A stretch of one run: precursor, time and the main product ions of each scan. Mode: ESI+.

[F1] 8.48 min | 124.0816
#Mass Abund
124.0815 100
106.0639 10
83.0493 7
80.0357 5

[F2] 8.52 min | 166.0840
#Mass Abund
120.0744 100
103.0438 18
125.0685 18
107.0435 15
125.0942 14
121.0785 12
131.0535 11
148.0790 10
150.0607 10
137.1270 9

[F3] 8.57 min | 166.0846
#Mass Abund
120.0745 100
103.0494 16
94.0585 11
121.0839 9
124.0819 9
149.0486 8
118.0564 8
121.0693 7
123.0697 6
79.0468 5

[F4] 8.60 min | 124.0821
#Mass Abund
124.0810 100
106.0670 16
108.0360 3

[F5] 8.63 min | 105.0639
#Mass Abund
105.0640 100
79.0441 11

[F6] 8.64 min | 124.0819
#Mass Abund
124.0828 100
79.0461 6
83.0541 4
122.0169 4
84.0699 3

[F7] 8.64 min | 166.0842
#Mass Abund
120.0754 100
166.0865 19
124.0823 16
121.0772 10
139.1199 8
85.0746 4
84.0740 4

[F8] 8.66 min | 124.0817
#Mass Abund
124.0807 100
106.0657 10
84.0470 5
81.0371 4

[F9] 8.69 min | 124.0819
#Mass Abund
124.0814 100
106.0666 19
83.0534 6
82.0584 5

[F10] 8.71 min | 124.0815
#Mass Abund
124.0810 100
106.0690 17
83.0483 4

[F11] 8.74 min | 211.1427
#Mass Abund
211.1399 100
86.0868 15
154.0710 9
136.1039 9
183.1458 9
105.0656 8
79.0450 7
137.0705 7
85.0413 7
138.1254 6

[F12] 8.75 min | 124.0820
#Mass Abund
124.0822 100
83.0538 12
106.0678 11

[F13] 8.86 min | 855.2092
#Mass Abund
855.2109 100
372.1021 24
371.0972 21
355.0687 21
373.1035 17
357.0623 12
447.1160 11
223.0627 10
225.0406 10
445.1150 9

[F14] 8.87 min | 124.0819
#Mass Abund
124.0810 100
106.0672 11
83.0508 4
108.0411 3
105.0642 3

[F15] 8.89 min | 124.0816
#Mass Abund
124.0825 100
106.0739 11
107.0187 5

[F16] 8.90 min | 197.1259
#Mass Abund
197.1259 100
169.1339 13
86.0910 10
137.1151 10
154.1200 8
102.9406 6
153.1292 6
80.9445 6
129.0447 5

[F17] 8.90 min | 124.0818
#Mass Abund
124.0818 100
106.0677 11

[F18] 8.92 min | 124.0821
#Mass Abund
124.0823 100
106.0674 15

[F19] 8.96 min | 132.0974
#Mass Abund
86.0886 100
132.0980 23
87.0948 10
121.9609 9
87.9963 8
84.0693 6

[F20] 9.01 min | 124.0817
#Mass Abund
124.0819 100
83.0532 14
106.0598 7
106.0713 6
105.0568 6

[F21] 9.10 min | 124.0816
#Mass Abund
124.0828 100
106.0681 19
105.9633 11
83.0520 9

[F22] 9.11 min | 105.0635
#Mass Abund
105.0643 100
104.0992 26
105.3048 3

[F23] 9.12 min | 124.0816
#Mass Abund
124.0809 100
83.0543 12
106.0630 9
104.0525 7
107.0709 6

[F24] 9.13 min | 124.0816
#Mass Abund
124.0804 100
83.0528 22
106.0616 9
121.0764 7
105.0679 4

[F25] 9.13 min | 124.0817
#Mass Abund
124.0816 100
106.0684 16
83.0529 6
107.0752 3

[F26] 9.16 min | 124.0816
#Mass Abund
124.0817 100
83.0534 16

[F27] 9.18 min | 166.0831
#Mass Abund
120.0758 100
124.0828 43
103.0454 10
118.0585 8
126.1251 7
121.0797 6
84.0389 5

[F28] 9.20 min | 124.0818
#Mass Abund
124.0831 100
83.0515 12
95.0437 6

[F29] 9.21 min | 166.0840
#Mass Abund
120.0765 100
166.0854 40
150.0898 11
105.0337 10
120.0201 8
83.0506 7
124.0831 7
103.0512 6
121.0789 6
107.0819 6

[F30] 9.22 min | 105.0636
#Mass Abund
105.0632 100
79.0488 12

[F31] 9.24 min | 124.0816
#Mass Abund
124.0831 100
94.0382 7
83.0505 7

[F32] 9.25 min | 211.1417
#Mass Abund
211.1419 100
86.0892 23
183.1522 12
154.0701 9
98.0566 7
123.1135 6
123.0710 6

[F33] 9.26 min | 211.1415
#Mass Abund
211.1436 100
86.0896 13
140.0604 11
83.0763 9
97.0927 9
185.1618 9
116.0531 9
111.1033 8
127.0811 7
153.0979 7

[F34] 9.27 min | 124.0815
#Mass Abund
124.0818 100
106.0706 14
83.0552 7
96.0799 7
95.0789 5

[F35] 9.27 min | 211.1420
#Mass Abund
211.1436 100
86.0878 25
123.0475 6
185.1183 6
139.1285 6
114.0842 5
98.0561 5
76.0260 5
112.0884 5
121.0597 5

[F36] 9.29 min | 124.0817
#Mass Abund
124.0818 100
106.0670 7
105.0426 5
108.0363 3

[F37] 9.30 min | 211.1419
#Mass Abund
211.1413 100
109.0861 10
153.0642 9
86.0918 8
121.0564 8
123.1099 8
84.0386 7
184.1635 7
95.0802 6
170.1813 6

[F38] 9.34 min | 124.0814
#Mass Abund
124.0815 100
106.0657 8
100.9449 7

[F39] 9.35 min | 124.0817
#Mass Abund
124.0818 100
106.0654 7
84.0367 6
81.0620 4
78.0273 3
112.0315 2

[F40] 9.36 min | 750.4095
#Mass Abund
709.3807 100
711.3817 45
710.3846 43
695.3438 15
693.3488 14
712.3890 13
653.3160 9
694.3551 9
219.0943 7
299.0246 7

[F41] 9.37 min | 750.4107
#Mass Abund
709.3785 100
711.3777 42
710.3837 37
693.3438 14
712.3797 12
219.0922 10
331.1396 9
694.3440 7
695.3562 6
271.0714 5

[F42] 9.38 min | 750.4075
#Mass Abund
709.3802 100
711.3840 33
710.3893 33
712.3794 22
693.3472 16
694.3452 9
319.0331 7
147.1121 7
653.3192 6
369.2026 6

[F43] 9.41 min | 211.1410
#Mass Abund
211.1414 100
86.0894 18
109.0538 13
173.0877 13
98.0520 9
168.0657 7
168.1656 6
170.1222 6

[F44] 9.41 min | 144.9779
#Mass Abund
121.9601 100
123.9585 31
144.9791 19
131.9548 13
122.9582 4
116.9817 3
124.0434 2
133.9552 2
124.9649 1

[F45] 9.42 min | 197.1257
#Mass Abund
197.1244 100
120.0831 16
137.0958 15
153.0614 10
121.0982 10
154.0697 9
95.0786 9
140.0636 9
157.0493 8
170.0538 8

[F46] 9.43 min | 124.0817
#Mass Abund
124.0822 100
105.0646 4
106.0512 3
83.0522 3
106.0699 3

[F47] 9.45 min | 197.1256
#Mass Abund
120.0484 100
103.0456 77
171.0968 69
112.8695 49
123.0776 49

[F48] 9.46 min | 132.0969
#Mass Abund
86.0908 100
132.0973 63
88.0008 11
97.0081 10
114.0843 9
83.9898 8
115.9597 6
123.9613 6
93.0934 5

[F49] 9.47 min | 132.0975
#Mass Abund
86.0895 100
132.0983 26
111.0110 11
115.9580 10
98.9987 9
106.0060 8
121.9636 8
104.0667 6
86.0694 6
97.0066 6

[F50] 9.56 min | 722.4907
#Mass Abund
685.4331 100
663.4529 42
495.2669 41
439.2035 30
686.4365 27
664.4559 23
607.3905 14
327.0779 12
551.3276 12
496.2762 12

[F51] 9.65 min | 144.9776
#Mass Abund
121.9599 100
123.9585 21
144.9776 21
131.9581 15
122.9614 4
133.9515 3
114.9521 2
100.1072 2
100.0670 2
118.0614 2

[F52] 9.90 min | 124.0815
#Mass Abund
124.0814 100
106.0653 7
83.0536 3
107.0696 2

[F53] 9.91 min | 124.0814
#Mass Abund
124.0808 100
83.0527 8
106.0680 7
107.0402 1

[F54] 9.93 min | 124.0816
#Mass Abund
124.0817 100
106.0687 6
83.0517 4
107.0720 2
97.0789 2
84.0432 2
84.0311 1
107.0529 1

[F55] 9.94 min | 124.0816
#Mass Abund
124.0807 100
84.0562 2
83.0506 2
106.0619 2
107.0567 1

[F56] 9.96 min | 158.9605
#Mass Abund
90.9696 100
91.9772 9
148.9489 7
92.9784 7
135.9751 4

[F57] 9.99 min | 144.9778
#Mass Abund
121.9604 100
144.9783 20
123.9594 13
131.9569 10
133.9544 2
122.9646 2

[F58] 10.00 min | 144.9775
#Mass Abund
121.9607 100
123.9588 19
144.9773 17
131.9568 10
122.9624 1
133.9569 1

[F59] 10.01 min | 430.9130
#Mass Abund
226.9482 100
158.9592 50
90.9694 34
162.9933 7
227.9490 4
120.0748 4
428.7344 4
108.9842 3
428.3704 3
429.2528 3

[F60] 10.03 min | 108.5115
#Mass Abund
86.9965 100
96.0038 77
87.9956 31
106.0092 30
97.0020 9
77.9917 8
86.0009 7
107.0058 6
97.9951 5
98.0060 5

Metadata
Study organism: Homo sapiens
Acquired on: maXis
Method: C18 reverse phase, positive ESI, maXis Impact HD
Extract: SPE, 100% methanol elution
Strain: Staphylococcus epidermidis NIHLM015
Medium: tryptic soy broth
Setting: aerobic
Material: culture supernatant
Dataset: HMP cultures full set
Repository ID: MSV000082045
